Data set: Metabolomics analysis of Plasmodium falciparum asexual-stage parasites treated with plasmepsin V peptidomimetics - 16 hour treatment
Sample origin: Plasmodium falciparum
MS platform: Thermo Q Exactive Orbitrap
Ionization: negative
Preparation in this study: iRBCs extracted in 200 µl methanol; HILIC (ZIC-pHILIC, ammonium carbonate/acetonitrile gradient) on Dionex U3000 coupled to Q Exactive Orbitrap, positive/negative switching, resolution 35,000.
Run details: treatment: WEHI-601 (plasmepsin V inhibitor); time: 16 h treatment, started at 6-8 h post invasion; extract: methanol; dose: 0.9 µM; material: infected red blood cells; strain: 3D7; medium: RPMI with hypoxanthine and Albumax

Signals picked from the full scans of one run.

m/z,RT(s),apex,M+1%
663.259,1687,1.2e5,-
715.475,1687,1.1e5,-
722.465,1687,1.1e5,-
620.298,1687,5.9e4,-
277.181,1687,5.8e4,-
227.202,1688,3.2e5,-
764.508,1688,2.1e5,-
248.582,1688,1.8e5,-
740.123,1688,1.3e5,-
518.279,1688,5.3e4,-
496.299,1689,2.8e5,-
265.148,1689,2.5e5,-
965.669,1689,2.4e5,-
570.268,1689,1.6e5,-
778.526,1689,1.3e5,-
194.082,1689,1.0e5,-
283.228,1689,1.0e5,-
645.147,1689,9.6e4,-
241.217,1690,1.9e5,-
846.468,1690,1.4e5,-
580.281,1690,1.2e5,-
297.244,1690,1.2e5,-
327.255,1690,1.2e5,-
253.217,1690,1.1e5,-
287.223,1690,9.9e4,-
232.044,1691,2.0e5,-
482.330,1691,1.5e5,-
929.445,1691,1.3e5,-
225.117,1691,1.3e5,-
603.156,1691,1.0e5,-
269.212,1691,6.2e4,-
966.671,1692,1.3e5,-
184.960,1692,6.1e4,-
713.477,1693,1.5e5,39
537.317,1693,9.6e4,-
311.259,1693,5.7e4,-
823.481,1694,2.1e5,-
805.445,1694,1.9e5,-
137.941,1694,1.4e5,-
903.666,1694,1.4e5,67
677.454,1695,1.9e5,-
278.148,1695,1.1e5,-
225.197,1695,1.1e5,-
451.433,1695,1.0e5,-
122.972,1695,6.9e4,-
497.306,1695,5.7e4,-
129.092,1695,5.6e4,-
134.047,1696,1.6e5,-
267.233,1696,1.0e5,-
112.833,1696,8.6e4,-
517.335,1697,7.0e4,-
623.241,1699,7.7e4,-
645.148,1699,7.2e4,-
219.176,1699,6.9e4,-
233.155,1699,6.4e4,-
656.138,1700,1.4e5,48
248.973,1700,1.0e5,-
170.028,1703,9.2e4,-
652.788,1704,1.0e5,-
157.087,1705,5.5e4,-
193.051,1706,5.2e4,-
229.109,1707,2.4e5,-
130.087,1708,5.5e4,-
143.071,1708,5.3e4,-
276.110,1710,9.5e4,-
164.035,1711,1.3e5,-
822.752,1711,5.3e4,-
163.051,1712,8.7e4,-
767.416,1712,7.0e4,-
96.988,1713,1.4e5,-
118.041,1713,7.5e4,-
312.011,1713,6.2e4,-
165.031,1715,9.8e4,-
233.103,1715,7.7e4,-
120.046,1715,6.7e4,-
119.050,1716,5.5e4,-
526.835,1717,1.7e5,-
348.023,1718,6.0e4,-
866.720,1720,7.2e4,-
747.792,1721,6.2e4,-
420.877,1722,6.5e4,-
290.029,1722,5.5e4,-
218.991,1724,5.3e4,-
216.994,1725,8.7e4,-
146.025,1727,8.3e4,-
641.825,1727,5.7e4,-
800.773,1727,5.4e4,-
666.281,1728,8.7e4,-
304.041,1728,6.3e4,-
652.784,1731,7.3e4,-
504.860,1731,6.4e4,-
109.004,1733,3.5e5,5
825.229,1734,6.2e4,-
599.833,1734,6.1e4,-
326.188,1734,5.2e4,-
105.936,1735,5.9e4,-
188.957,1735,5.5e4,-
442.863,1736,7.8e4,-
325.904,1737,5.8e4,-
811.763,1738,5.5e4,-
738.113,1738,5.3e4,-
780.763,1740,9.1e4,-
758.781,1740,7.9e4,-
485.854,1740,6.9e4,-
630.835,1740,5.3e4,-
822.754,1742,5.3e4,-
103.015,1744,5.2e4,-
420.878,1745,7.0e4,-
150.002,1746,2.0e5,-
866.718,1748,8.4e4,-
137.036,1750,9.6e4,-
800.774,1751,7.1e4,-
146.980,1751,6.7e4,-
833.745,1752,7.9e4,-
91.022,1752,6.7e4,-
860.048,1753,7.4e4,-
838.062,1755,7.8e4,-
762.485,1755,5.2e4,-
895.369,1757,7.2e4,-
188.922,1757,6.4e4,-
167.961,1757,6.2e4,-
599.834,1760,7.9e4,-
866.719,1761,8.6e4,-
845.230,1762,6.3e4,-
758.767,1765,8.3e4,-
580.315,1768,8.2e4,-
714.818,1768,6.4e4,-
825.229,1768,5.7e4,-
96.988,1770,1.8e5,-
557.842,1770,1.0e5,-
196.019,1770,7.2e4,-
979.346,1770,7.1e4,-
652.816,1770,5.9e4,-
504.860,1771,5.7e4,-
792.246,1773,5.7e4,-
652.792,1774,8.1e4,-
724.775,1774,5.3e4,-
811.763,1775,5.9e4,-
727.782,1776,5.9e4,-
838.062,1777,7.6e4,-
130.087,1778,6.6e4,-
149.018,1779,5.9e4,-
769.773,1780,7.4e4,-
1089.638,1780,6.8e4,-
193.051,1780,6.1e4,-
1056.654,1780,6.0e4,-
188.957,1781,6.1e4,-
853.755,1783,6.0e4,-
758.780,1784,8.8e4,-
855.728,1784,8.5e4,-
739.761,1784,7.2e4,-
1049.990,1784,5.4e4,-
906.737,1784,5.3e4,-
641.825,1786,6.9e4,-
652.823,1786,6.3e4,-
705.799,1787,9.3e4,-
716.790,1787,8.5e4,-
895.369,1789,5.9e4,-
537.832,1790,1.4e5,-
420.878,1790,7.1e4,-
1037.658,1790,5.6e4,-
508.837,1790,5.5e4,-
864.732,1791,7.7e4,-
105.936,1791,5.7e4,-
825.063,1791,5.6e4,-
100.979,1793,5.8e4,-
1120.633,1793,6.5e4,-
772.747,1793,5.4e4,-
878.213,1794,6.8e4,-
599.833,1795,6.7e4,-
652.816,1795,6.4e4,-
792.246,1796,6.4e4,-
119.050,1796,5.4e4,-
767.749,1797,5.4e4,-
724.775,1798,5.6e4,-
630.835,1798,5.4e4,-
188.969,1799,5.2e4,-
648.120,1801,6.0e4,-
862.777,1801,5.5e4,-
683.774,1802,6.0e4,-
895.370,1803,6.2e4,-
811.763,1803,5.9e4,-
966.014,1804,6.1e4,-
193.123,1804,5.4e4,-
178.096,1804,5.3e4,-
1001.334,1805,6.0e4,-
928.720,1805,5.7e4,-
1071.977,1806,5.8e4,-
932.696,1806,5.5e4,-
860.049,1807,8.4e4,-
661.452,1807,5.3e4,-
663.808,1808,1.1e5,-
747.790,1808,9.0e4,-
633.796,1808,5.3e4,-
833.744,1809,9.3e4,-
580.815,1809,6.2e4,-
504.860,1810,8.3e4,-
381.204,1810,5.9e4,-
730.786,1810,5.9e4,-
738.112,1811,6.7e4,-
860.049,1813,1.2e5,-
1120.635,1813,7.9e4,-
652.817,1813,7.1e4,-
878.212,1813,5.9e4,-
100.979,1813,5.8e4,-
792.246,1814,6.7e4,-
325.904,1814,5.2e4,-
188.957,1816,6.9e4,-
762.484,1817,6.1e4,-
906.735,1818,5.8e4,-
122.982,1818,5.4e4,-
895.368,1819,7.5e4,-
169.098,1821,7.6e4,-
228.908,1821,5.7e4,-
724.774,1822,7.5e4,-
560.817,1822,5.3e4,-
686.281,1823,9.5e4,-
909.711,1823,5.7e4,-
898.711,1823,5.6e4,-
655.291,1823,5.2e4,-
758.775,1824,9.8e4,-
825.229,1825,7.8e4,-
738.113,1825,6.7e4,-
845.729,1825,6.1e4,-
495.842,1826,1.0e5,-
122.977,1826,6.0e4,-
100.993,1826,5.5e4,-
630.834,1826,5.4e4,-
772.248,1827,8.9e4,-
100.979,1827,7.0e4,-
648.119,1828,6.4e4,-
661.452,1829,5.5e4,-
972.685,1829,5.4e4,-
390.379,1830,5.2e4,-
442.863,1831,7.7e4,-
1142.621,1832,9.1e4,-
789.785,1832,8.5e4,-
739.763,1832,6.5e4,-
864.736,1834,8.4e4,-
122.958,1835,6.2e4,-
1120.634,1835,5.2e4,-
772.246,1836,9.2e4,-
1056.652,1836,7.2e4,-
714.817,1837,5.7e4,-
811.764,1841,6.9e4,-
898.708,1842,5.6e4,-
895.369,1844,7.5e4,-
822.754,1846,8.4e4,-
772.748,1846,5.7e4,-
652.816,1847,7.1e4,-
752.769,1847,6.0e4,-
944.024,1848,6.6e4,-
886.728,1849,1.0e5,-
648.120,1849,8.0e4,-
769.773,1849,7.5e4,-
738.113,1849,7.0e4,-
767.751,1850,5.6e4,-
1085.312,1851,7.4e4,-
732.095,1852,1.9e5,-
122.977,1852,7.3e4,-
811.762,1853,7.5e4,-
746.758,1853,7.2e4,-
992.690,1853,6.4e4,-
686.781,1854,5.6e4,-
736.799,1855,1.1e5,-
91.639,1855,7.3e4,-
504.859,1856,6.8e4,-
641.826,1856,6.4e4,-
661.451,1857,7.1e4,-
188.954,1857,5.6e4,-
114.936,1858,2.3e5,-
725.810,1858,7.4e4,-
122.958,1858,6.3e4,-
122.950,1858,5.7e4,-
188.922,1859,9.5e4,-
633.299,1859,7.2e4,-
228.908,1859,6.8e4,-
613.300,1861,1.0e5,-
580.315,1861,8.2e4,-
188.906,1861,7.3e4,-
228.969,1861,6.0e4,-
738.113,1861,5.7e4,-
100.974,1861,5.5e4,-
800.774,1862,9.1e4,-
100.997,1862,6.7e4,-
100.972,1862,5.8e4,-
122.983,1862,5.8e4,-
228.888,1862,5.3e4,-
758.781,1864,7.7e4,-
1037.658,1864,7.4e4,-
817.399,1864,7.2e4,-
212.075,1864,6.5e4,-
188.971,1864,6.1e4,-
917.721,1864,6.1e4,-
122.977,1864,5.5e4,-
872.074,1864,5.5e4,-
792.246,1865,9.7e4,-
1001.333,1865,6.2e4,-
1049.986,1866,6.0e4,-
1142.619,1867,1.0e5,-
727.781,1867,7.5e4,-
730.787,1867,7.3e4,-
972.686,1867,7.1e4,-
702.792,1867,7.0e4,-
114.936,1870,2.1e5,-
739.263,1870,1.1e5,-
560.317,1870,1.1e5,-
188.911,1870,7.2e4,-
738.113,1870,6.2e4,-
792.745,1870,6.0e4,-
105.936,1870,5.9e4,-
228.894,1870,5.9e4,-
297.153,1870,5.9e4,-
769.772,1872,1.0e5,-
188.968,1872,5.8e4,-
141.982,1872,5.4e4,-
683.821,1873,8.0e4,-
825.061,1873,5.7e4,-
820.782,1874,6.0e4,-
122.958,1874,6.0e4,-
96.970,1875,5.6e4,-
630.834,1876,6.1e4,-
580.315,1878,9.5e4,-
652.788,1878,6.0e4,-
119.050,1878,5.5e4,-
853.755,1879,6.1e4,-
188.907,1880,7.4e4,-
790.075,1880,6.9e4,-
984.176,1880,5.7e4,-
1120.632,1881,6.7e4,-
100.979,1882,6.6e4,-
845.731,1882,5.6e4,-
730.783,1884,8.8e4,-
686.781,1884,7.2e4,-
695.465,1884,5.8e4,-
864.728,1885,1.0e5,-
928.718,1885,6.6e4,-
895.370,1886,1.0e5,-
303.909,1886,9.1e4,-
972.684,1886,7.4e4,-
381.203,1886,6.5e4,-
716.134,1886,6.3e4,-
898.211,1887,6.8e4,77
825.060,1887,6.0e4,-
188.954,1888,7.7e4,-
614.804,1888,7.5e4,-
213.114,1888,5.7e4,-
655.290,1889,7.3e4,-
560.317,1890,8.2e4,-
789.784,1890,7.3e4,-
652.816,1891,8.7e4,-
1071.978,1891,7.5e4,-
284.268,1891,7.2e4,-
390.379,1891,6.2e4,-
524.867,1891,6.1e4,-
610.825,1892,1.2e5,-
100.979,1893,7.3e4,-
803.074,1893,6.4e4,-
838.394,1893,5.6e4,-
228.895,1894,7.6e4,-
1049.983,1894,6.9e4,-
420.877,1894,6.8e4,-
100.998,1894,5.9e4,-
122.985,1894,5.9e4,-
228.975,1894,5.6e4,-
873.383,1895,1.2e5,-
944.022,1895,9.4e4,-
778.795,1895,5.7e4,-
992.691,1895,5.2e4,-
122.958,1896,7.1e4,-
702.793,1896,7.0e4,-
1085.309,1896,5.3e4,-
838.060,1897,1.3e5,-
557.843,1897,9.2e4,-
800.774,1897,7.8e4,-
119.050,1898,7.7e4,-
984.175,1899,6.5e4,-
122.952,1899,6.0e4,-
188.957,1900,1.0e5,-
188.917,1900,6.6e4,-
683.773,1901,6.7e4,-
928.718,1902,7.4e4,-
754.420,1902,7.1e4,-
100.974,1902,5.6e4,-
909.713,1902,5.3e4,-
188.907,1903,7.1e4,-
825.063,1905,5.3e4,-
100.979,1906,7.4e4,-
789.783,1906,6.8e4,-
96.970,1906,5.8e4,-
1001.332,1907,1.3e5,-
495.842,1907,1.0e5,-
1049.989,1908,9.5e4,-
652.816,1908,6.7e4,-
727.782,1909,7.3e4,-
188.911,1909,6.2e4,-
580.815,1909,6.2e4,-
842.764,1910,6.4e4,-
829.423,1911,6.6e4,-
188.925,1912,9.1e4,-
168.962,1912,7.0e4,-
767.750,1912,5.4e4,-
633.298,1913,8.6e4,-
739.763,1914,7.5e4,-
641.826,1915,1.0e5,-
228.908,1915,8.9e4,-
816.088,1916,5.2e4,-
